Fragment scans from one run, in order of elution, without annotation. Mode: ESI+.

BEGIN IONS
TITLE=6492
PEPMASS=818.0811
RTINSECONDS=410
69.906 5
107.098 5
163.843 5
281.897 5
332.154 5
337.658 5
384.148 5
429.111 10
442.983 10
447.419 10
503.126 10
614.981 100
646.079 25
768.388 20
END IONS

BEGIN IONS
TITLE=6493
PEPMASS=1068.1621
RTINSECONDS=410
524.079 5
542.093 10
664.143 100
946.129 3
END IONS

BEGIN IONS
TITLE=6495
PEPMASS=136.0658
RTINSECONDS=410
65.014 4
67.031 9
82.043 4
92.028 20
94.044 9
109.060 4
119.038 100
136.067 36
END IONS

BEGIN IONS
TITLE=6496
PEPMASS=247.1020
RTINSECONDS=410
84.050 4
112.043 6
119.037 7
136.067 100
148.063 9
149.079 3
176.062 3
190.073 3
218.079 3
230.082 3
END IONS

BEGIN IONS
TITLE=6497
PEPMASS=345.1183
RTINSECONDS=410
44.050 10
70.068 21
80.976 10
84.048 13
98.985 100
112.046 10
127.090 27
136.063 69
156.068 10
173.100 97
176.067 10
219.108 10
230.078 16
247.105 24
END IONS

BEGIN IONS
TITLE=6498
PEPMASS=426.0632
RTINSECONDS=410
97.032 12
136.066 100
END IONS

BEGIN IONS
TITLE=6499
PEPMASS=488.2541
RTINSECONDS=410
70.069 9
84.081 14
97.029 9
116.075 9
120.088 9
129.102 84
136.064 100
179.054 9
209.102 9
226.124 40
244.139 35
355.174 19
373.192 19
387.032 9
END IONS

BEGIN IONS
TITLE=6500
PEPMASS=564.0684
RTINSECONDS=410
129.110 4
200.939 14
216.993 6
232.091 6
250.099 34
254.075 4
296.965 35
314.975 37
370.052 4
392.049 6
392.985 4
411.012 4
450.033 100
564.061 8
END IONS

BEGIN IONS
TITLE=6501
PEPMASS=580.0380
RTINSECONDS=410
136.071 15
178.078 7
200.931 7
250.108 11
312.943 7
314.973 11
330.946 7
348.080 11
351.974 7
386.034 11
408.057 15
450.033 15
466.003 100
562.040 11
END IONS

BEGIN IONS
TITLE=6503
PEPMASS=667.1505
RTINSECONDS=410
136.066 28
137.071 2
232.091 22
348.085 4
428.052 100
429.053 2
430.058 4
431.064 4
444.113 4
524.082 73
527.088 7
542.093 38
664.147 4
END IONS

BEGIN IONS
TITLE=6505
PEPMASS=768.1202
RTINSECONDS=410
136.064 29
232.091 9
250.099 15
261.144 15
296.963 9
354.081 12
450.039 42
452.062 12
532.023 54
546.066 12
564.084 41
628.052 63
646.065 100
768.127 41
END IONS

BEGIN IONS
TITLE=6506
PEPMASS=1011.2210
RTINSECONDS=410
524.082 3
542.090 9
664.139 100
END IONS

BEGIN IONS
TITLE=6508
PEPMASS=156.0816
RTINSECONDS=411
56.050 10
66.037 2
68.052 4
81.049 9
82.056 23
83.063 69
93.048 46
95.063 12
110.075 100
END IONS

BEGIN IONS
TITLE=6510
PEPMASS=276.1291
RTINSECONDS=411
44.049 8
45.046 3
80.976 38
84.046 100
98.985 86
101.074 5
102.059 8
115.043 5
130.052 79
147.084 8
168.082 8
174.133 5
195.081 5
196.068 5
END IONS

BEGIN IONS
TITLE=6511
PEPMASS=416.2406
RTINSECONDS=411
70.065 9
112.089 3
116.072 3
175.123 5
212.141 5
230.151 5
255.152 22
272.183 3
312.178 5
374.220 3
381.203 6
386.225 5
399.211 7
416.237 100
END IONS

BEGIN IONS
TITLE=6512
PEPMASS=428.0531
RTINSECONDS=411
70.068 2
97.029 6
123.061 2
134.036 2
136.066 100
137.068 6
138.068 2
175.127 2
212.143 2
255.156 2
312.173 2
322.379 2
348.082 10
416.251 8
END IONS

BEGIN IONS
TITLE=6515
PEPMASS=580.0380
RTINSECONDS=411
97.030 6
136.066 72
232.089 27
232.959 6
330.946 9
348.080 16
351.966 9
386.043 9
408.065 9
428.049 74
466.009 100
484.022 9
524.098 9
562.037 9
END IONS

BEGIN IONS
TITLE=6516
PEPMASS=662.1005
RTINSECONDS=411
62.084 50
97.023 50
117.044 50
120.106 50
123.057 50
136.069 100
235.089 50
276.863 50
306.168 50
312.921 50
326.792 50
426.042 100
466.009 100
540.080 100
END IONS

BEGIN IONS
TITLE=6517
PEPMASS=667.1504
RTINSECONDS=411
136.066 66
137.071 36
232.089 35
233.089 34
428.064 41
429.053 68
430.064 100
431.061 100
525.083 29
526.082 54
527.085 93
544.088 23
545.095 60
667.153 27
END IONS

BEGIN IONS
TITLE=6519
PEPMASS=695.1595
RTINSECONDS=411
97.029 3
136.063 10
233.098 3
250.115 3
296.965 6
314.980 4
348.085 100
429.062 3
450.042 32
524.063 3
525.073 6
542.084 3
546.070 8
564.071 28
END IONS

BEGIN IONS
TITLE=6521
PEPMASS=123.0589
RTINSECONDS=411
42.036 4
53.040 8
78.036 43
80.052 100
123.058 15
END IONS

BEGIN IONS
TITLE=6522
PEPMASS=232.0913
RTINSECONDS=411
70.066 100
78.032 40
80.052 65
97.032 40
135.058 24
136.064 48
148.065 24
162.080 24
173.074 24
174.083 24
186.080 40
204.099 40
214.078 54
232.091 40
END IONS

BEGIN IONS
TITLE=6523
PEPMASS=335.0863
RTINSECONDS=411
69.036 4
75.044 3
81.035 11
97.036 3
98.985 100
109.029 21
123.060 15
127.042 4
136.069 3
163.069 3
173.030 10
261.044 9
END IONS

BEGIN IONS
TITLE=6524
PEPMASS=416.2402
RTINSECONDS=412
70.067 13
98.991 4
112.091 3
115.094 3
155.086 3
158.097 3
175.129 4
212.141 4
213.129 3
255.152 17
312.183 4
381.206 4
399.217 7
416.240 100
END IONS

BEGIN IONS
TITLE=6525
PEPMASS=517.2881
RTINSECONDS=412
70.072 8
84.081 8
97.029 12
129.110 15
136.068 8
185.100 19
200.141 8
212.147 8
250.099 8
256.140 12
262.149 12
314.180 12
416.245 44
517.290 100
END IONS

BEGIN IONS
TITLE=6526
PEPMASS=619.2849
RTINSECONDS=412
70.065 11
84.082 11
143.119 5
168.926 5
187.151 11
227.074 11
258.119 11
259.120 11
262.149 11
316.131 58
387.170 100
473.230 11
486.241 27
517.296 27
END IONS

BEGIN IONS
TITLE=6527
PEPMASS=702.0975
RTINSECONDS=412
156.080 6
200.057 6
250.104 20
312.928 9
316.131 6
330.954 15
387.159 12
408.960 15
426.986 6
444.985 6
459.078 6
466.015 71
562.030 31
580.044 100
END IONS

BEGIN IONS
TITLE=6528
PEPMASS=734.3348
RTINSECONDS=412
129.106 7
176.894 2
188.793 2
204.047 2
213.102 2
226.124 5
355.174 4
362.158 4
373.195 4
466.027 5
536.190 4
580.068 4
716.369 4
734.332 100
END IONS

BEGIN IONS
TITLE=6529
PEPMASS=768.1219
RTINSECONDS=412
123.058 6
136.063 18
232.093 6
261.138 24
341.106 4
354.091 4
363.317 4
410.032 4
428.055 12
437.263 4
532.036 49
628.060 56
646.076 100
734.340 12
END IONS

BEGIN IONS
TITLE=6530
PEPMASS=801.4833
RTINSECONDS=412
72.052 2
81.871 2
136.064 5
142.164 2
147.044 2
157.902 2
261.138 3
532.046 3
622.721 3
628.060 5
646.083 9
768.135 3
768.415 9
801.488 100
END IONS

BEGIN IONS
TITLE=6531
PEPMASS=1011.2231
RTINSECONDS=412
524.079 4
542.090 8
664.143 100
801.484 3
END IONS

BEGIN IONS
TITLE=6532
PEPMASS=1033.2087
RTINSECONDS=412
170.136 3
209.835 3
233.201 3
244.831 3
256.098 3
256.302 3
524.076 11
542.087 9
546.066 6
564.085 41
664.140 100
681.748 6
686.129 85
911.158 11
END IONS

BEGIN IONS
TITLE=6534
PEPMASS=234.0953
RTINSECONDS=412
56.055 3
78.040 3
80.050 9
83.039 4
84.045 17
106.031 4
111.047 3
112.042 3
123.061 100
155.074 4
END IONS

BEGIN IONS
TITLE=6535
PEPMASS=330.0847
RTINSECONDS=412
70.067 13
80.952 9
98.992 13
123.058 100
136.067 9
144.009 9
152.033 9
201.050 9
214.784 9
256.037 9
273.059 9
285.053 17
312.078 9
330.085 21
END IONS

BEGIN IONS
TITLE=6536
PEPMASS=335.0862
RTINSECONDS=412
75.045 2
81.037 8
85.030 3
98.986 100
109.030 15
123.061 4
127.043 2
163.062 3
173.026 10
261.046 6
END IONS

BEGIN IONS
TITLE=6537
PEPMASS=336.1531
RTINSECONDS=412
74.026 4
84.047 84
87.056 23
98.986 40
109.029 5
116.037 5
125.074 5
126.060 100
133.064 27
138.060 13
144.070 6
167.086 5
181.068 6
204.091 7
END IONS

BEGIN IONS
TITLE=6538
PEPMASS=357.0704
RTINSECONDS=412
54.903 14
55.014 14
61.044 14
70.067 14
84.047 58
87.056 14
126.059 72
133.061 29
176.997 100
184.076 29
195.009 72
203.064 29
265.019 72
357.072 86
END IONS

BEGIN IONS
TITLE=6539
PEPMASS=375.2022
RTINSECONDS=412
56.050 12
84.084 100
100.040 30
102.058 35
116.074 12
129.108 70
130.089 86
147.121 48
203.160 18
204.145 12
240.143 24
258.153 30
276.164 12
375.204 72
END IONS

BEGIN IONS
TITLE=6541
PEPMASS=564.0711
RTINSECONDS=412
97.036 4
119.014 4
200.939 26
205.104 7
217.003 4
222.101 4
232.084 4
250.103 31
296.968 39
314.977 23
392.052 7
410.989 11
450.035 100
546.053 9
END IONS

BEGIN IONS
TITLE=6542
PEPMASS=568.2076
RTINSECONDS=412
130.057 2
136.066 4
177.040 4
179.031 2
211.029 2
231.053 4
243.044 2
421.102 6
439.095 5
450.038 6
475.118 4
492.137 4
550.142 5
568.214 100
END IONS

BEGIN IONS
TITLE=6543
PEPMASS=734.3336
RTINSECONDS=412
72.082 2
78.969 2
129.108 4
138.101 2
146.976 2
229.088 4
244.136 4
298.879 4
362.152 4
373.192 4
568.207 46
589.877 4
605.298 4
734.339 100
END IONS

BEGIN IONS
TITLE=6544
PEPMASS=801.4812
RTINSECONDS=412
53.904 1
61.885 1
84.081 1
113.937 1
139.110 1
178.868 1
188.058 1
200.166 1
214.897 1
228.134 2
654.439 2
673.395 2
734.350 7
801.483 100
END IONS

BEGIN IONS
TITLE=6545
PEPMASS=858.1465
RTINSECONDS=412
134.019 4
136.064 4
175.979 4
232.084 8
450.035 8
546.062 16
564.067 100
584.989 8
604.051 8
654.417 8
686.128 65
718.065 12
736.077 16
801.479 67
END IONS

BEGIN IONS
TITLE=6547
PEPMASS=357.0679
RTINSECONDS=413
43.000 13
46.050 13
66.929 13
70.064 26
85.050 13
99.049 13
115.043 13
130.093 13
176.818 13
177.001 100
184.074 26
195.012 26
203.074 26
265.028 52
END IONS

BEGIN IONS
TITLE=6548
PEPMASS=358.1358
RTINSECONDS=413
65.055 16
86.098 16
123.058 100
143.035 55
155.046 16
225.087 16
238.089 24
243.101 97
266.022 16
271.138 24
313.122 24
314.162 16
341.109 39
358.133 75
END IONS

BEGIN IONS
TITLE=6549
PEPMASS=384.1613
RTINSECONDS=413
70.067 5
80.053 5
97.033 7
123.058 100
136.066 62
138.060 5
186.080 5
188.092 5
190.087 5
232.093 5
234.105 5
243.103 5
252.087 5
287.145 10
END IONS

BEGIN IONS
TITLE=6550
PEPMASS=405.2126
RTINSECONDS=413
84.084 43
97.031 61
101.110 17
102.056 82
112.042 17
129.106 88
130.092 39
147.114 100
240.143 17
241.091 17
258.155 50
276.164 22
387.211 36
405.217 69
END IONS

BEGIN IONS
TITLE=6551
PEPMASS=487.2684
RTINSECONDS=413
97.027 32
104.112 32
129.106 100
140.017 32
147.117 32
226.126 48
243.050 32
243.153 32
245.086 32
321.667 32
323.151 32
386.042 65
405.211 48
487.264 80
END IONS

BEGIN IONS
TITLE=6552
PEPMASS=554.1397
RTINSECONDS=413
97.031 100
129.106 28
177.042 28
213.129 28
231.055 28
235.024 28
243.059 28
247.050 28
249.064 28
292.995 28
305.040 28
405.022 87
425.094 42
479.117 56
END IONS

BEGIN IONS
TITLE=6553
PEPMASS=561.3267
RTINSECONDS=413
81.029 7
84.951 7
96.028 7
97.036 14
98.038 7
155.089 14
213.131 21
310.202 14
349.205 44
407.245 100
446.272 14
461.104 14
517.276 14
543.134 14
END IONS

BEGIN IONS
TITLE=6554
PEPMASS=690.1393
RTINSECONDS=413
136.062 34
143.944 11
206.097 11
213.129 11
232.088 11
250.103 11
374.078 23
407.245 23
428.057 34
453.060 23
454.051 76
550.070 72
561.330 34
568.083 100
END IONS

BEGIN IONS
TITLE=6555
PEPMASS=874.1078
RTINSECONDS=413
94.876 8
106.015 8
116.077 8
136.062 8
417.197 17
484.958 17
562.040 17
568.076 17
580.016 17
638.013 17
657.037 17
690.161 17
734.053 70
752.047 100
END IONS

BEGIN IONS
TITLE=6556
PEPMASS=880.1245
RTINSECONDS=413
80.098 10
175.101 10
363.884 10
425.801 10
431.241 10
454.009 10
568.040 29
586.050 100
708.079 19
752.051 19
824.181 19
836.126 19
873.930 29
874.479 38
END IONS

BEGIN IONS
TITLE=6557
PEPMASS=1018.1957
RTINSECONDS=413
85.121 17
98.079 17
136.061 17
151.893 17
152.960 17
524.097 33
542.089 33
564.074 66
586.057 50
664.135 100
665.113 50
671.136 33
686.106 33
879.973 33
END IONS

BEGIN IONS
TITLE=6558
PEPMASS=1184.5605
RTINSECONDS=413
98.941 10
148.140 10
196.086 10
260.298 10
321.153 10
338.908 10
349.082 10
417.757 10
438.133 10
473.817 10
526.700 10
565.086 20
1018.507 31
1184.557 100
END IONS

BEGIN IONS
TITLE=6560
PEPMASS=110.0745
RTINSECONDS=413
43.041 8
43.998 8
45.065 8
49.061 9
54.038 8
56.051 100
66.035 37
69.046 27
81.048 27
82.057 27
83.063 78
93.049 27
99.997 9
110.075 18
END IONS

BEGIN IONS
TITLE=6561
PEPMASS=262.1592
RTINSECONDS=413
60.063 7
70.067 26
71.077 7
74.028 7
84.081 13
86.099 60
130.050 13
139.091 10
142.035 10
158.962 10
166.957 10
184.969 100
202.984 10
245.132 10
END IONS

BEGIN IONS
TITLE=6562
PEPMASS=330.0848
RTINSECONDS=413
70.066 50
84.082 75
86.100 50
98.025 50
98.986 100
136.064 75
152.035 75
184.975 75
201.036 100
237.043 50
239.077 50
250.106 50
273.064 50
285.070 100
END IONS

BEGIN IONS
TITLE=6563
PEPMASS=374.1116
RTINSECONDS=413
40.022 20
46.071 20
64.091 20
70.068 40
84.070 20
91.861 20
97.110 20
112.123 20
114.060 20
123.061 60
136.064 100
181.110 60
203.156 40
300.120 40
END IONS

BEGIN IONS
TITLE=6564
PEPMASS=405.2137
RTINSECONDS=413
60.044 7
84.082 61
102.056 94
129.103 66
130.090 36
147.117 100
199.078 14
240.143 34
241.093 16
258.155 50
276.164 25
369.190 22
387.203 18
405.217 70
END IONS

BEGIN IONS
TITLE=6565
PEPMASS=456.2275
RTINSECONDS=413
70.066 82
102.058 27
110.075 27
123.055 85
147.117 36
199.118 27
213.098 45
227.105 84
230.121 36
276.166 27
341.155 100
359.166 36
405.228 36
456.228 36
END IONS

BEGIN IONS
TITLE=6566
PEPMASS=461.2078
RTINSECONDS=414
104.111 100
129.106 93
130.106 23
132.966 16
147.119 16
179.050 16
183.078 16
198.132 16
216.143 31
217.148 16
245.183 16
258.119 97
309.158 16
310.167 16
END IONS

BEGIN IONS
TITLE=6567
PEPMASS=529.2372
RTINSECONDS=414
97.031 13
123.057 16
141.135 3
156.048 3
180.092 100
181.138 3
182.060 23
192.023 3
193.033 3
204.091 3
213.800 3
258.123 7
299.115 7
357.080 7
END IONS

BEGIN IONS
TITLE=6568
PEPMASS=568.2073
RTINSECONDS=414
177.042 3
180.084 3
231.058 3
243.053 2
245.079 2
261.060 2
306.092 5
336.069 2
362.877 2
421.105 5
439.092 6
475.096 2
550.152 5
568.211 100
END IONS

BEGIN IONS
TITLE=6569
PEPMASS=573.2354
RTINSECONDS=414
72.064 13
89.989 13
129.108 13
136.067 25
147.077 13
213.127 13
225.098 38
230.059 13
238.072 25
273.113 100
291.138 25
363.193 25
555.217 78
568.221 98
END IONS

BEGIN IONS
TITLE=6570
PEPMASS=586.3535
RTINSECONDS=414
70.072 4
72.085 4
112.091 8
145.008 4
162.030 4
169.103 4
173.063 4
198.969 4
204.095 4
212.067 4
387.167 8
408.460 8
573.301 8
586.353 100
END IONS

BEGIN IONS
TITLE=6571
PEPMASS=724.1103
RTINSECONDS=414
49.980 8
136.069 17
220.905 8
232.088 8
250.103 25
285.141 8
297.169 8
488.006 25
533.960 17
566.032 17
584.055 33
586.353 49
602.049 100
724.115 33
END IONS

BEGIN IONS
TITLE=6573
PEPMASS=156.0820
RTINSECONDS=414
56.051 9
66.036 3
68.052 6
81.047 10
82.056 18
83.063 74
93.047 40
95.063 12
110.075 100
END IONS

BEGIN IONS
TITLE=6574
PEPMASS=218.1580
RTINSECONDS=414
44.050 6
46.068 4
56.051 17
66.034 6
81.047 9
82.056 23
83.063 46
84.083 80
85.029 11
93.047 25
110.075 100
130.092 9
145.081 11
147.117 9
END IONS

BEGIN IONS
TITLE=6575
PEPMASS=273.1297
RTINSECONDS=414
43.018 20
44.012 20
70.070 100
71.044 20
82.059 20
84.085 40
86.044 20
97.030 20
98.040 40
103.043 20
110.976 40
116.074 40
140.055 40
158.061 60
END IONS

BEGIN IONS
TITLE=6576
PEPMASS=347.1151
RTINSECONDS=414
70.064 32
84.048 43
119.015 32
130.057 43
136.066 61
171.085 54
175.125 54
185.044 32
197.108 32
225.041 32
227.055 32
232.146 100
242.074 43
243.046 43
END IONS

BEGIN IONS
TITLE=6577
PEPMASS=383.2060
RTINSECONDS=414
70.066 67
73.045 33
84.046 33
93.886 33
97.034 33
105.103 33
108.045 33
123.058 67
124.063 33
126.062 33
136.066 67
213.051 67
286.143 100
290.944 100
END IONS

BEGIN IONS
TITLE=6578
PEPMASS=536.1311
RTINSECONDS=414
62.087 7
63.916 7
70.068 7
123.053 7
128.063 7
147.075 22
202.856 15
281.057 100
297.096 15
326.975 15
341.033 15
415.056 52
461.107 15
503.132 15
END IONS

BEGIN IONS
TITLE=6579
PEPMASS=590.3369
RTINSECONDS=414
54.021 14
60.049 14
127.170 14
129.108 14
147.049 14
152.021 14
167.035 14
184.082 14
198.088 14
240.108 41
258.121 27
281.060 27
461.092 27
590.331 100
END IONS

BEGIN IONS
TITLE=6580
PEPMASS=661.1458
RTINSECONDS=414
40.997 33
68.920 33
70.064 33
86.102 33
122.048 33
123.053 67
150.838 33
154.097 33
155.089 67
159.120 33
170.083 33
229.143 67
247.110 67
539.096 100
END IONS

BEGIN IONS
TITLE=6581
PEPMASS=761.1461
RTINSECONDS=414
97.031 50
123.060 25
152.151 25
175.877 25
191.875 25
213.133 50
215.920 25
232.090 50
428.049 50
542.099 50
546.059 50
553.083 50
564.081 100
664.157 50
END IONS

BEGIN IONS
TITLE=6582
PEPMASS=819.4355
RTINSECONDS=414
54.996 7
72.023 7
86.098 7
131.070 7
139.069 7
276.930 7
308.195 7
351.062 7
411.736 7
486.315 14
546.043 14
575.389 14
761.438 21
819.435 100
END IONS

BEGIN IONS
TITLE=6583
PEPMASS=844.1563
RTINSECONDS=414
52.906 18
136.087 18
177.042 18
180.934 18
195.785 36
232.086 18
308.094 18
550.077 36
629.310 36
672.142 36
704.080 73
722.112 100
819.439 55
844.163 73
END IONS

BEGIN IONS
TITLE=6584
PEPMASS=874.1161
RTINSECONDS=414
62.023 11
232.082 21
466.006 21
518.239 21
542.577 21
562.047 21
580.040 21
619.999 21
702.112 32
734.050 63
752.062 100
844.159 21
844.420 21
856.474 32
END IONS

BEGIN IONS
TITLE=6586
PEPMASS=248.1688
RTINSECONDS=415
43.020 8
45.034 8
56.057 8
57.040 8
59.050 8
61.031 8
69.041 17
73.030 25
84.082 100
85.052 17
97.037 17
98.989 25
136.066 95
137.068 42
END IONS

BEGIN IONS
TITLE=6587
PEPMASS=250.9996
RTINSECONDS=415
70.068 7
78.989 7
84.048 14
98.986 7
112.079 7
130.058 11
142.048 7
152.078 7
158.955 53
176.967 14
187.112 7
196.968 25
216.098 11
223.984 100
END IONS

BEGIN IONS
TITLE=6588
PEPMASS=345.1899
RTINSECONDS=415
70.068 13
72.080 10
84.082 13
98.983 35
112.042 10
123.061 13
129.105 13
136.066 100
148.070 13
173.098 23
176.061 13
190.075 10
230.074 19
247.105 31
END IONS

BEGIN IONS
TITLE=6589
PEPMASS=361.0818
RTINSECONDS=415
58.067 26
70.068 19
82.028 13
96.047 13
112.091 13
119.076 13
123.058 62
128.037 13
130.089 13
134.060 13
136.069 100
175.128 19
214.028 26
245.081 19
END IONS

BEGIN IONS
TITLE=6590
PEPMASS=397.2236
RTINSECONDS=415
58.071 4
70.066 4
72.045 9
100.078 100
110.076 4
123.060 4
136.069 7
250.099 9
300.168 7
397.219 7
END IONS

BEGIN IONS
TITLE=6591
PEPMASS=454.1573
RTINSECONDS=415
100.080 29
116.074 15
118.120 15
122.075 15
126.046 15
127.094 15
129.924 15
136.066 29
137.072 15
138.870 15
145.057 29
181.045 100
256.097 29
325.109 29
END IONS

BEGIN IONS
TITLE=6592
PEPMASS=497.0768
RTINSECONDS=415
72.081 4
97.030 100
98.985 9
112.903 4
113.035 4
117.070 4
123.055 4
126.019 4
129.109 4
136.066 9
208.083 9
213.022 13
227.071 9
325.053 13
END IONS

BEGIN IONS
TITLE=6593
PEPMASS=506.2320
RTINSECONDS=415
75.046 48
85.033 32
86.095 16
97.030 48
123.061 48
129.058 32
136.064 32
145.049 48
147.066 32
163.060 100
168.822 32
217.080 32
325.127 32
386.036 32
END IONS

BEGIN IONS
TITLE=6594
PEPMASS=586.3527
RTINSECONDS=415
88.083 3
153.101 3
163.063 3
197.130 3
201.132 3
204.088 3
213.096 3
222.927 6
472.035 6
481.322 6
486.231 6
568.053 6
584.041 6
586.356 100
END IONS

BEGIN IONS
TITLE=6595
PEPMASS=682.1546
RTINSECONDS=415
77.926 15
97.034 15
120.918 15
136.056 15
138.179 15
162.941 15
166.906 15
194.089 15
203.002 15
318.048 31
530.063 77
586.356 100
665.120 96
665.490 31
END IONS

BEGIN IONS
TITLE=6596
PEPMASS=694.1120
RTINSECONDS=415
79.105 6
94.029 6
97.031 25
106.946 6
117.155 6
136.069 12
232.088 25
347.042 19
369.023 12
370.066 100
428.060 19
466.075 12
524.065 19
542.079 12
END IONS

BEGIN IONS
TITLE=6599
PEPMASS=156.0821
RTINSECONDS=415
56.050 10
66.036 4
68.052 4
81.048 9
82.054 15
83.063 73
93.047 37
95.063 11
110.075 100
END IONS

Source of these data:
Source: Homo sapiens
Acquired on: ABI Sciex 6600 TripleTOF
Study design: Untargeted metabolomics of MCF-7 breast cancer cells comparing control cells with YEATS4 knockdown cells. The study tests how this histone crotonylation reader affects fatty acid metabolism. Pooled QC samples were also run.
Material: breast cancer cells
Strain: MCF-7
Genotype: YEATS7 knockdown
This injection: chromatography: Reversed phase; ACQUITY UPLC BEH Amide (100 x 2.1mm,1.7um); sample source: MCF-7 cell
Project: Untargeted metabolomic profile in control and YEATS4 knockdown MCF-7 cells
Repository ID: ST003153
